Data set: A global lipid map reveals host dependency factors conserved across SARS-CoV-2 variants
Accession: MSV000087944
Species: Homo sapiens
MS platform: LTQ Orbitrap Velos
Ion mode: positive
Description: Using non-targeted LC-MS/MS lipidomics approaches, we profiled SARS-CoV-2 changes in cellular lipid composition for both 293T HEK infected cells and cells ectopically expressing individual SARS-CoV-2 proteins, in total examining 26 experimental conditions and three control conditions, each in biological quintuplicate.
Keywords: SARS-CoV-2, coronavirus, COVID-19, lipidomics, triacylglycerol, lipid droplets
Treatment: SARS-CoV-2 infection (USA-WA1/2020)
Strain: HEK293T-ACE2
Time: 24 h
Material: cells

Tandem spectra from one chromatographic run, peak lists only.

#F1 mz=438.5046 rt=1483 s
strong (>30%): 383.1095 420.3682
medium (5-30%): 421.2856 402.2487 378.3448 151.1716 419.6716 379.4393 394.3847
weak (<5%): 123.1552 327.3039 392.4247 403.2513 137.1165 360.2560

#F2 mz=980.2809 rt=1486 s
strong (>30%): 299.0629 359.0299 355.0714 221.0853 149.0454 225.0438 281.0522 341.0193 239.0959 415.0384 285.0108
medium (5-30%): 429.0905 167.0561 344.9777 400.9864 147.0661 266.9999 418.9969

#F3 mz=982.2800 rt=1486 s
strong (>30%): 299.0630 149.0455 359.0300 221.0854 355.0715 225.0438 281.0522 239.0960 341.0192 361.0278 356.0720 300.0636 357.0700 360.0305 301.0604 415.0385 285.0110
medium (5-30%): 167.0562

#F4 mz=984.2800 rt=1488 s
strong (>30%): 149.0455 299.0628 301.0608 221.0853 361.0282 225.0439 359.0302 355.0712 357.0704 281.0522 360.0306 300.0625 239.0958 356.0721 343.0173 417.0380 283.0493 341.0179

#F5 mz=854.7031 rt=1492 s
strong (>30%): 184.0101 713.6414 836.7912 835.8485 794.7455 795.6533
medium (5-30%): 837.5895 794.0809 818.7780 766.9285 504.3681 796.8120 793.0375
weak (<5%): 810.8528 808.8931

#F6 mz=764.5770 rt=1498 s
strong (>30%): 746.7043 745.6975 747.6913
medium (5-30%): 729.6869 728.6795 704.5984 623.6887 701.9090 703.7034 718.6360 706.8705 711.5754 674.5204 576.5197 719.8506
weak (<5%): 727.8644 702.6839 705.8320

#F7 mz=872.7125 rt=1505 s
strong (>30%): 184.0007 854.7978
medium (5-30%): 853.7409 812.8251
weak (<5%): 836.1313 836.9027

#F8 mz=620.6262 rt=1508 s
strong (>30%): 265.2734 264.2700 266.2776
medium (5-30%): 251.2576 283.2840 250.2543 602.6235 282.2805 253.2732 252.2656 284.2874 354.3748 269.2684
weak (<5%): 268.2644 254.2766 279.2890 355.3777 238.2537

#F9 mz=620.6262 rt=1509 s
strong (>30%): 602.6400 265.3130
medium (5-30%): 264.2815 266.3007 590.6859 251.2652 250.2589

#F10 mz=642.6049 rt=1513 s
strong (>30%): 624.6146 184.0740 123.1173 123.0801 109.1010 95.0852 97.1015 443.8745 380.6963 286.6985 138.8978 137.0961 306.1411 397.2639 445.8607 552.8360 612.5532 492.0428

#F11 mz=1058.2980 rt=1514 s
strong (>30%): 357.0399 355.0340 356.0848 281.0482 431.0224 282.9993 505.0673 1040.0342 430.0981 358.2041 340.9962
medium (5-30%): 504.0287 507.0287 429.1242 282.0087 506.2040 998.0511 1041.0156

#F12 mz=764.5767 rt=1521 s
strong (>30%): 746.6921 745.8480 747.7448
medium (5-30%): 729.7041 623.4313 728.6020 704.5382 702.9644 703.7014 646.5917 701.6143 727.9429
weak (<5%): 721.7728 686.5625 718.6918 748.5869 707.8002 548.5624

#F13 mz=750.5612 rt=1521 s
strong (>30%): 732.6326 733.6310 731.5822
medium (5-30%): 714.7595 663.5537 690.5632 689.6659 715.7440 364.2913 672.7619 687.5553 691.5770 713.7233 662.7462 184.0074 676.6868 661.6375 697.7508

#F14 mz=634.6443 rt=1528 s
strong (>30%): 616.7046 265.2882 264.2994 615.9752 266.2910
medium (5-30%): 604.6677 368.4368
weak (<5%): 284.2889 615.0057 283.3140 282.2696 603.8054 617.4743 369.4133

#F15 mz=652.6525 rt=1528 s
strong (>30%): 634.6016
medium (5-30%): 635.6520 592.5511
weak (<5%): 616.6179

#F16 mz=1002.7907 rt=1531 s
strong (>30%): 984.8956 983.8735
medium (5-30%): 985.8888 966.9860 942.1278 965.9493 943.0269 738.6512 967.9813 944.9178 914.9913
weak (<5%): 955.8802 927.8985 949.1736 814.0478 924.0280 926.9266 943.9208

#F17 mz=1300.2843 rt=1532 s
strong (>30%): 1300.2748 1282.0780
medium (5-30%): 1240.0342 1282.8408 1086.3640 1263.9520 1252.1920 1265.0431 1254.1046 877.7649 1212.3831 837.2136 1283.4718 853.7115 1111.9171 1033.9642 1170.5659 1245.0341

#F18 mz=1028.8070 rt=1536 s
strong (>30%): 1010.9783 1009.9985 764.5355
medium (5-30%): 1012.0317 969.0184 993.0349 504.4034 971.0570 970.0323 981.9404 967.0651 966.2118 941.0273 854.8645 993.8783 845.8435 897.4122 997.0095

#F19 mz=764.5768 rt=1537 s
strong (>30%): 746.7383 745.8301 747.6686
medium (5-30%): 729.7031 704.6444 728.6484 701.7474 703.7484 718.6478 727.5952 706.5943 720.6589 710.7413 676.6458 702.6754
weak (<5%): 645.7752 634.5920 690.6286

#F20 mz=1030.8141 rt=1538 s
strong (>30%): 1012.9901 1012.0930
medium (5-30%): 971.0357 1011.1643 1013.9580 970.1238 994.8663 994.0099 969.0078 941.9120 988.0001 966.9807 766.7470 968.2928 985.0908 765.4518 943.1829 701.7535

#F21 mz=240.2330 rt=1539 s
strong (>30%): 100.0911 222.1036 223.1226 86.0877 194.2051 155.1564 180.1247
medium (5-30%): 169.1823 154.0447 168.1335 150.1629 206.1965 136.1183 152.1654 212.1403 182.1393 207.1555 195.1424

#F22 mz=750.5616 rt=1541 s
strong (>30%): 732.6544 731.7450 733.5735
medium (5-30%): 714.7516 690.7193 715.5999 663.4711 692.6602 687.8140 713.7293 689.7668 387.3434 577.6034 661.6488 561.3422 662.5132 364.2569 672.6214

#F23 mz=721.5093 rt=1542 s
strong (>30%): 703.5911 661.4672 702.6107
medium (5-30%): 704.6505 660.6053 685.6540 665.5079 675.6133 684.9127 686.6908 663.5072 183.9915 591.2236 659.5883 633.6887 643.6193 658.6583 676.6564

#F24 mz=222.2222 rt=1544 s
strong (>30%): 204.1421
medium (5-30%): 205.1449 162.1913 123.1493 194.1213 177.1333 110.1282 176.0580 163.1763 164.1953 179.1920 96.0690 148.1962
weak (<5%): 138.0894 178.1632 175.1562 121.9618

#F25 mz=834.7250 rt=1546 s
strong (>30%): 184.0240
medium (5-30%): 185.0141 816.7358 186.0398 815.8386 817.6534
weak (<5%): 774.8242

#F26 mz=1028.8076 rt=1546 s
strong (>30%): 1010.9539 1009.9855
medium (5-30%): 993.0250 968.2662 1012.0925 969.1133 982.9750 991.9752 998.9019
weak (<5%): 967.0168 480.2332 969.9597 897.9932 955.0455 941.0625 952.9291 966.0657 910.9906

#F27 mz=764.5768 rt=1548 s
strong (>30%): 746.6801 745.8205 747.5818
medium (5-30%): 728.5760 729.6313 704.6400 623.5338 703.7109 701.6741 690.6165 706.9135 634.6585 693.6718 686.0692
weak (<5%): 646.8527 669.0374 630.6880 688.6520

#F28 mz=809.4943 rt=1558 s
strong (>30%): 435.3486 791.8505 417.4214 790.9217
medium (5-30%): 340.0101 792.8643 750.5686 749.5808 748.8560 751.8242 763.7578
weak (<5%): 773.7959 772.9175 721.3662 765.8561 667.6736 746.7327 710.0564

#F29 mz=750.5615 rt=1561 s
strong (>30%): 732.5977 731.6412 733.6090
medium (5-30%): 690.7334 714.5722 715.6241 663.5179 689.6982 705.7262 184.0610 687.8170 662.6068 688.9900 390.2636 704.6733 713.5062 631.6828 521.3764

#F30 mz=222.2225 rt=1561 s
strong (>30%): 204.0777 180.2252
medium (5-30%): 205.1586 166.1394 164.1606 152.0864 123.0831 135.0913 112.0954 162.1450 194.0564 122.1323 126.1419 128.0306
weak (<5%): 150.1031

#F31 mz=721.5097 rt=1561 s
strong (>30%): 703.6297 702.6396 661.5356
medium (5-30%): 660.9059 685.6763 665.4321 704.7263 684.8008 675.0452 675.7715 663.6437 662.5531 647.5125 633.6166 591.3483
weak (<5%): 659.7700 605.4548 686.6996

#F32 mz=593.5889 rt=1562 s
strong (>30%): 575.5056 574.5272
medium (5-30%): 533.4544 557.5070 337.2278 576.4749 281.0806 537.3319 319.3124 169.1148 547.5161 556.5576 155.1765 183.1254 297.3164 225.2242 532.4994 505.4153

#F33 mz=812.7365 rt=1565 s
strong (>30%): 513.4462 539.5181
medium (5-30%): 577.5368 794.8022
weak (<5%): 538.8291 793.8226

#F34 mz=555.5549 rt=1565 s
strong (>30%): 303.2482 537.4272 538.5356
medium (5-30%): 495.3354 536.5311 519.4111 425.3013 497.4217 467.3735 481.4373 509.3784 285.2132 367.1305
weak (<5%): 496.3271 520.2257 293.1182 511.4377 123.0543

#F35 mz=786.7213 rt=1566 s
strong (>30%): 513.4241
medium (5-30%): 768.7762 551.5647
weak (<5%): 767.9257

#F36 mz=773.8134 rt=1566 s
strong (>30%): 755.7239
medium (5-30%): 713.6207 737.7090 756.6745 727.6877 711.8389
weak (<5%): 715.8104 193.1002 685.7161 699.7323 671.5092

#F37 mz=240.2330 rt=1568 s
strong (>30%): 222.1202 223.2164 180.1672 154.1689 194.2303
medium (5-30%): 155.1400 136.0822 207.2336 166.1735 137.1547 208.2390 206.1814 123.0250 183.1989 198.1635 125.1032 212.2560 124.0962

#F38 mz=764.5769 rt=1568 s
strong (>30%): 493.4838 746.6628 575.5117 465.4413 747.6889
medium (5-30%): 547.5312 745.7608 521.5038 728.6466 519.4427 704.6564 729.6212 701.8256
weak (<5%): 703.8409 495.5534 718.7616 479.5674 755.4625

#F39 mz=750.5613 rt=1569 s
strong (>30%): 732.7040 731.6942 733.6547
medium (5-30%): 690.6353 714.7151 663.5393 715.6463 713.6108 689.7141 661.7025 673.6963 704.6725 662.6265 707.7396 676.5065 697.6566 364.3819 687.7760

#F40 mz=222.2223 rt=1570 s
strong (>30%): 204.0842 180.2226
medium (5-30%): 205.0851 152.1506 194.0863 121.1226 163.2131 162.1595 95.0786 150.0843 179.1995 124.1196 138.1113 106.1364
weak (<5%): 113.1537 122.0162 159.0457

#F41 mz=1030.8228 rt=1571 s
strong (>30%): 1012.9821 1011.9146
medium (5-30%): 970.6769 994.3164 766.5591 995.1462 968.0103 971.9233 1014.0165 995.9764 956.1942 984.5644
weak (<5%): 986.2131 968.9468 977.1832 802.1766 911.9405 986.9622

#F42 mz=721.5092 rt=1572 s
strong (>30%): 703.6071 702.6315 661.5604
medium (5-30%): 704.6008 660.8879 685.6997 684.6938 665.4426 647.5184 605.4455 632.6456 663.5912 675.5845 662.5106 660.0771 686.7007
weak (<5%): 589.3885 658.7762

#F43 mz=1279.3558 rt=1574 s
strong (>30%): 355.0337 429.0135 1261.0791 341.0822 356.0795 504.1745
medium (5-30%): 430.2046 280.9752 431.0895 357.0382 505.1112 342.0549 281.9820 432.1444 1262.1191 344.0743 326.9431 358.0780

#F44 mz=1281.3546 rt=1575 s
strong (>30%): 1263.2681 429.1176 357.1422
medium (5-30%): 355.0931 280.9915 431.0969 1221.2825 504.1180 433.0671 1245.4243 355.9756 343.0182 505.2339 1264.1667 1247.3011 358.0444 1205.2329 341.1168

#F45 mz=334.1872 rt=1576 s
strong (>30%): 316.2217 317.1079 274.1107
medium (5-30%): 315.2901 123.1580 171.0066 115.1484 169.1546 113.0179 180.0866 276.2511 149.0393 109.1469 298.2970 137.1157 220.2032 288.3179 292.2502

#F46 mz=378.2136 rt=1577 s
strong (>30%): 360.3285
medium (5-30%): 318.1381 361.2889 123.1318 320.2906 342.3659 248.1796 336.3895 321.3354 332.3958 290.3359 334.4144 113.1205 350.4177 343.2736
weak (<5%): 121.1375 139.1801 307.2861

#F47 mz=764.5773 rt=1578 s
strong (>30%): 746.6415 549.5457 493.3992 747.6520 521.4851 745.6307
medium (5-30%): 519.5986 547.4724 467.4272 575.5571 491.5073 465.4051 495.4427 704.6034 729.6759 728.7304 703.6418 701.8178

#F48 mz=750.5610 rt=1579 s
strong (>30%): 732.6511 731.7624 733.6078
medium (5-30%): 690.6948 714.7629 687.8069 715.7682 713.5114 689.6929 364.3435 673.7260 663.5516 697.6779 676.5425 731.1536 688.6298 390.3726 645.7175

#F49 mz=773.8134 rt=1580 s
strong (>30%): 755.7029
medium (5-30%): 713.7485 737.7253 756.7110 727.6700 715.6617 685.6097 711.7438 729.7845
weak (<5%): 193.0530 699.7604 671.7621 659.7847 741.7071

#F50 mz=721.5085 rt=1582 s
strong (>30%): 703.6209 661.5010 702.6531
medium (5-30%): 704.6011 660.6980 685.6118 675.6995 665.5818 684.7698 605.4236 686.6647 659.6226 664.7387 647.6322 633.5806 663.5603 632.5103 643.6625

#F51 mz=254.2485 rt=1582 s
strong (>30%): 236.1237 237.1794 194.2355 196.1449
medium (5-30%): 168.1239 182.2151 137.1447 155.1664 197.1023 180.1318 179.2072 219.2673 218.1132 139.1222 138.0161 86.0045 208.1648 152.1735

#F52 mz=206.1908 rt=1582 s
strong (>30%): 188.1696
medium (5-30%): 178.0597 164.1999 189.1556 122.0481 165.0552 146.0100 159.0778 161.2061 58.0578 121.0480
weak (<5%): 163.0168 126.1248 177.1236

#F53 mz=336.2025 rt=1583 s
strong (>30%): 318.2156 319.2022
medium (5-30%): 276.1382 300.2819 123.0858 289.9531 279.2086 301.2317 222.0509 137.0491 294.2417 274.3263 248.0999 277.1995
weak (<5%): 237.2348 204.2073 206.1189 278.1594

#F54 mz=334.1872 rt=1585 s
strong (>30%): 316.2469 317.1740
medium (5-30%): 171.0986 274.1182 109.1354 101.0630 276.2701 149.0099 123.1050 194.1666 113.1234 115.0213 165.0833 137.1208 180.2013 220.1250 291.3107 306.2929

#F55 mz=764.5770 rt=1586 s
strong (>30%): 746.7267 745.7051
medium (5-30%): 704.6710 493.4539 549.5955 747.7418 577.6398 728.7551 729.6518 521.4615 491.4573 495.5892 519.5244 523.5609 703.7556 467.4692 701.5730 623.6000

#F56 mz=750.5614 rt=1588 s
strong (>30%): 732.6226 731.6464
medium (5-30%): 733.6585 715.5649 663.3593 690.6785 689.6741 687.7962 714.4594 692.6833 632.7841 697.7224 522.6057 601.7123 713.4612 706.1097 390.4440 364.2827

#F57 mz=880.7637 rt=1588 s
strong (>30%): 605.5549 579.4476 862.8792
medium (5-30%): 861.8787 581.5541 863.7809
weak (<5%): 844.8478 561.5005 553.4386 820.8934

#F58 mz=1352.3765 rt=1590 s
strong (>30%): 429.0405 355.0106 503.0234 430.1165 340.9425 280.9508 504.2614
medium (5-30%): 356.0848 431.0635 1333.8717 357.0648 1317.2664 325.0052 505.2065 325.9541 342.1847 576.9007 326.8828

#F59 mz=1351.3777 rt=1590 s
strong (>30%): 355.0452 429.0441 430.1059 341.0114 280.9565
medium (5-30%): 356.0875 1333.2012 342.0738 504.1387 503.1259 325.0156 1315.3984 576.8034 1291.2306 725.2507 416.0944 415.0206 282.0876

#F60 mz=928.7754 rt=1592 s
strong (>30%): 910.9347 909.9648
medium (5-30%): 868.8754 892.8760 911.9113 867.9729 892.0479 870.8898 881.9731 869.8401 882.8752
weak (<5%): 840.8887 893.7846 883.9205 854.0399 798.1164 885.8974 672.7249
